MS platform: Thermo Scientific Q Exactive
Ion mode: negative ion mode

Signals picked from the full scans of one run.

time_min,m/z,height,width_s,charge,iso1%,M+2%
1.44,319.176,5.7e4,6,-,-,-
1.44,429.166,5.7e4,6,-,-,-
1.44,234.799,4.4e4,2,-,-,-
1.45,168.832,3.1e5,12,-,-,-
1.45,333.091,2.1e5,10,-,-,-
1.45,138.890,1.4e5,6,-,-,-
1.45,150.887,1.3e5,16,-,-,-
1.45,152.937,1.0e5,15,-,-,-
1.45,205.072,9.8e4,10,-,-,-
1.45,170.911,9.3e4,17,-,-,-
1.45,210.842,8.7e4,13,-,-,-
1.45,162.905,8.6e4,5,-,-,-
1.45,497.251,8.2e4,6,-,-,-
1.45,174.861,7.1e4,7,-,-,-
1.45,276.978,7.0e4,12,-,-,-
1.45,154.881,6.1e4,9,-,-,-
1.45,170.829,4.9e4,11,-,-,-
1.45,182.861,4.4e4,4,-,-,-
1.46,130.957,1.3e5,8,-,-,-
1.46,248.973,8.2e4,16,-,-,-
1.46,214.988,5.8e4,14,-,-,-
1.46,155.083,3.7e4,19,-,-,-
1.47,130.996,3.2e5,13,-,-,-
1.47,330.919,1.3e5,15,-,-,-
1.47,160.777,8.9e4,9,-,-,-
1.47,132.993,6.6e4,12,-,-,-
1.47,152.884,1.4e5,17,-,-,-
1.47,85.974,3.7e4,3,-,-,-
1.47,197.082,3.7e4,12,-,-,-
1.48,816.531,7.5e4,14,-,-,-
1.48,132.954,5.9e4,7,-,-,-
1.48,83.050,5.4e4,12,-,-,-
1.49,188.035,7.2e4,34,-,-,-
1.49,200.951,4.6e4,15,-,-,-
1.51,102.056,3.5e4,24,-,-,-
1.51,133.051,3.4e4,6,-,-,-
1.52,258.921,6.1e4,15,-,-,-
1.53,252.941,2.3e5,20,-,-,-
1.53,254.939,8.1e4,21,-,-,-
1.53,140.994,5.9e4,12,-,-,-
1.53,132.946,5.9e4,18,-,-,-
1.53,99.020,3.9e4,9,-,-,-
1.53,130.944,3.5e4,13,-,-,-
1.54,194.906,7.1e4,16,-,-,-
1.54,250.019,6.5e4,13,-,-,-
1.54,138.056,4.4e4,12,-,-,-
1.55,140.964,3.0e5,9,-,-,-
1.55,146.867,1.9e5,22,-,-,-
1.55,168.914,1.4e5,22,-,-,-
1.55,132.886,1.0e5,21,-,-,-
1.55,251.945,5.7e4,14,-,-,-
1.55,178.978,4.7e4,17,-,-,-
1.55,239.033,3.7e4,4,-,-,-
1.55,239.129,3.6e4,14,-,-,-
1.56,275.046,4.3e4,16,-,-,-
1.56,332.059,4.2e4,8,-,-,-
1.57,128.892,3.0e5,22,1,13,99
1.57,96.922,2.3e5,70,-,-,-
1.57,197.958,1.2e5,19,-,-,-
1.57,169.017,7.5e4,16,-,-,-
1.57,148.864,6.1e4,18,-,-,-
1.58,197.898,7.8e4,4,-,-,-
1.58,195.900,6.1e4,6,-,-,-
1.58,339.145,4.4e4,5,-,-,-
1.58,515.287,3.7e4,4,-,-,-
1.59,144.870,1.9e5,21,-,-,-
1.60,199.954,5.7e4,13,-,-,-
1.60,299.259,3.7e4,10,-,-,-
1.61,141.071,2.5e5,4,-,-,-
1.61,212.970,4.0e4,15,-,-,-
1.63,86.025,4.9e4,14,-,-,-
1.63,85.974,3.4e4,20,-,-,-
1.65,554.346,3.6e4,2,-,-,-
1.66,227.015,3.9e4,45,-,-,-
1.70,242.961,3.4e4,22,-,-,-
1.72,231.077,1.0e5,20,-,-,-
1.76,131.014,3.6e4,16,-,-,-
1.78,106.041,1.1e5,13,-,-,-
1.78,129.006,8.0e4,27,-,-,-
1.80,86.025,3.4e4,10,-,-,-
1.81,183.931,4.0e4,9,-,-,-
1.81,258.819,3.9e4,8,-,-,-
1.82,271.835,3.3e4,10,-,-,-
1.83,89.970,4.8e4,16,-,-,-
1.84,259.816,2.6e5,9,-,-,-
1.84,219.845,1.1e5,9,-,-,-
1.84,221.842,7.1e4,8,-,-,-
1.84,177.845,6.4e4,10,-,-,-
1.84,179.842,5.4e4,11,-,-,-
1.84,256.822,4.5e4,8,-,-,-
1.84,253.827,4.2e4,9,-,-,-
1.84,299.829,4.1e4,7,-,-,-
1.84,187.107,3.5e4,19,-,-,-
1.85,82.030,7.6e4,48,-,-,-
1.85,208.991,4.1e4,15,-,-,-
1.85,86.025,3.4e4,3,-,-,-
1.86,215.051,9.3e4,10,-,-,-
1.86,200.961,8.1e4,12,-,-,-
1.86,519.347,4.9e4,10,-,-,-
1.86,116.004,4.6e4,10,-,-,-
